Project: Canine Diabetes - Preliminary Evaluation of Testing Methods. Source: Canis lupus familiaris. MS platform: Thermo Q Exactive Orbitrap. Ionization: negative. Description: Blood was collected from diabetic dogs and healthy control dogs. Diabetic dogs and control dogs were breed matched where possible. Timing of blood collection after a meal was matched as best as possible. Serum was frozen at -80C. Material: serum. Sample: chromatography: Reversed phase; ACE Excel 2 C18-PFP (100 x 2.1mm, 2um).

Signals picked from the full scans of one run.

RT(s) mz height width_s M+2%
456 246.992 2.0e5 4 -
456 336.059 8.7e4 3 -
456 264.061 8.2e4 2 -
456 311.075 8.0e4 1 -
456 256.029 7.5e4 2 -
457 145.051 2.8e5 3 -
457 74.024 7.4e4 1 -
457 494.144 1.6e5 2 -
457 117.019 1.0e5 3 -
457 262.045 9.1e4 3 -
457 210.972 8.7e4 3 -
457 159.093 8.0e4 2 -
457 165.019 4.9e5 3 -
457 132.995 2.4e5 2 -
457 252.107 1.5e5 2 -
457 118.999 1.4e5 2 -
457 293.114 1.4e5 1 -
457 346.060 1.1e5 2 -
457 413.210 1.0e5 2 -
457 142.066 9.8e4 2 -
457 445.129 8.0e4 2 -
457 133.014 5.6e5 2 -
457 116.050 4.6e5 2 -
457 649.209 3.6e5 2 11
457 497.142 3.5e5 3 -
457 263.038 2.5e5 3 -
457 201.067 2.2e5 2 -
457 665.182 1.6e5 2 20
457 219.078 1.6e5 2 -
457 334.044 1.5e5 4 -
457 301.060 1.3e5 3 -
457 278.106 1.3e5 2 -
457 652.229 1.2e5 2 -
457 217.062 1.0e5 2 -
457 242.078 9.6e4 2 -
457 323.042 9.0e4 3 -
457 293.151 8.9e4 1 -
457 174.056 8.3e4 8 -
457 875.282 8.2e4 3 -
457 655.226 2.2e5 2 -
457 152.047 2.1e5 77 -
457 225.062 1.7e5 4 -
457 175.061 1.4e5 3 -
457 74.024 1.2e5 1 -
457 82.971 1.2e5 11 -
457 279.099 1.2e5 2 -
457 377.030 9.5e4 3 -
457 203.384 8.1e4 2 -
457 247.072 7.5e4 2 -
458 220.940 4.0e5 4 -
458 251.018 2.5e5 2 -
458 181.000 1.6e5 2 -
458 127.051 1.1e5 92 -
458 94.980 8.8e4 3 -
458 164.047 8.1e4 77 -
458 348.130 8.0e4 3 -
458 187.061 1.4e5 3 -
458 507.098 1.0e5 3 -
458 188.987 1.0e5 3 -
458 498.145 9.3e4 3 -
458 97.040 8.7e4 101 -
458 347.110 8.6e4 2 -
458 155.046 8.3e4 84 -
458 216.981 1.5e5 2 -
458 717.197 8.4e4 3 -
458 487.113 7.7e4 3 36
458 116.035 1.5e5 117 -
458 140.047 1.0e5 86 -
458 259.119 7.9e4 2 -
459 339.057 3.6e5 4 -
459 173.093 1.9e5 2 -
459 136.040 1.3e5 2 -
459 175.025 1.3e5 4 -
459 210.088 1.1e5 1 -
459 113.024 1.1e5 7 -
459 380.060 8.4e4 2 -
459 258.098 2.6e5 2 -
459 130.087 1.3e5 2 -
459 349.012 1.3e5 4 -
459 323.012 1.2e5 4 -
459 329.029 9.1e4 4 -
459 238.018 3.6e5 2 -
459 215.033 1.2e5 15 -
459 217.018 1.1e5 5 -
459 119.947 1.1e5 52 -
459 401.028 1.1e5 2 -
459 92.928 8.9e4 36 -
459 87.008 4.8e5 240 -
459 372.093 4.3e5 2 -
460 269.067 3.7e5 2 -
460 152.979 2.0e5 105 -
461 261.007 1.1e5 3 -
461 256.023 3.0e5 3 -
461 92.025 1.7e5 11 -
461 245.994 9.8e4 3 -
461 144.045 5.0e5 3 -
461 172.041 2.2e5 2 -
461 190.051 1.6e5 2 -
461 211.061 9.6e4 2 -
461 317.993 8.7e4 2 -
461 245.103 8.5e4 2 -
462 223.109 2.8e5 2 -
462 259.108 1.5e5 2 -
463 182.046 1.5e5 2 -
463 127.040 1.3e5 3 -
463 138.056 2.8e5 2 -
463 184.062 1.3e5 2 -
464 172.098 5.7e5 2 -
464 249.088 4.4e5 2 -
465 231.992 1.3e5 3 -
465 222.080 8.6e4 2 -
465 186.077 7.5e4 3 -
465 315.096 1.3e5 2 -
466 218.946 1.4e5 28 -
466 212.002 9.4e4 4 -
467 293.126 1.1e5 2 -
467 103.040 9.4e4 3 -
467 146.961 2.2e5 141 -
467 318.065 1.4e5 2 -
468 200.986 2.9e5 3 -
468 198.936 9.1e4 52 -
468 92.025 1.6e5 8 -
469 259.969 9.1e4 3 -
469 371.098 5.5e5 2 -
469 130.087 1.9e5 2 -
469 235.026 1.1e5 3 -
469 173.093 2.0e5 2 -
469 231.033 1.4e5 2 -
470 211.061 4.0e5 2 -
470 305.034 3.2e5 2 4
470 201.077 7.3e4 4 14
470 202.072 1.4e5 3 -
470 181.050 7.7e4 3 -
471 199.059 1.3e5 3 -
471 241.119 8.2e4 2 -
473 282.989 1.7e5 3 -
473 234.974 3.1e5 3 10
473 183.066 1.2e5 2 -
475 137.024 5.2e5 2 -
475 341.088 2.1e5 2 -
476 297.061 1.7e5 2 -
476 243.171 1.4e5 2 -
476 92.025 1.4e5 6 -
476 246.038 7.4e4 2 -
476 127.077 8.4e4 2 -
477 171.066 7.8e4 2 -
477 331.091 8.2e4 2 -
477 160.842 5.3e5 25 -
477 282.989 5.2e5 3 3
477 164.836 1.7e5 24 -
477 344.960 9.7e4 3 -
478 248.096 1.2e5 3 -
478 162.839 5.1e5 25 -
478 170.871 9.2e4 25 -
479 222.026 4.3e5 2 8
479 230.997 1.9e5 3 -
479 261.088 5.0e5 2 -
479 261.028 1.2e5 2 -
479 377.146 1.2e5 2 -
479 421.137 1.0e5 2 -
479 199.059 4.6e5 3 -
479 189.030 1.2e5 3 -
480 92.025 1.5e5 4 -
481 297.061 2.1e5 2 -
481 218.997 1.9e5 3 4
481 273.091 1.9e5 2 -
482 181.051 4.1e5 2 -
482 297.005 3.8e5 3 4
482 266.897 3.1e5 3 98
482 164.072 1.7e5 2 -
482 276.124 8.6e4 2 -
483 240.085 2.5e5 2 -
483 130.087 9.1e4 2 -
483 243.080 1.5e5 2 -
483 241.119 1.7e5 2 -
485 243.171 8.1e4 2 -
486 226.070 2.3e5 2 -
486 203.083 9.4e4 2 -
486 216.041 8.0e4 2 -
486 413.028 1.1e5 2 -
486 434.191 1.1e5 2 -
486 164.102 9.0e4 2 -
486 167.039 8.7e4 2 -
486 234.117 7.7e4 2 -
486 431.172 5.8e5 2 5
486 251.059 4.1e5 2 32
486 345.040 3.7e5 2 -
486 261.088 2.5e5 2 -
486 351.057 2.4e5 2 -
486 286.089 1.6e5 2 -
486 273.041 1.3e5 2 32
486 361.013 1.1e5 2 -
486 515.125 1.0e5 2 -
486 203.093 1.0e5 2 -
486 171.093 8.4e4 2 -
486 341.028 8.4e4 2 32
487 171.066 1.6e5 2 -
487 127.077 1.3e5 2 -
487 203.002 1.2e5 2 -
487 180.067 1.1e5 2 -
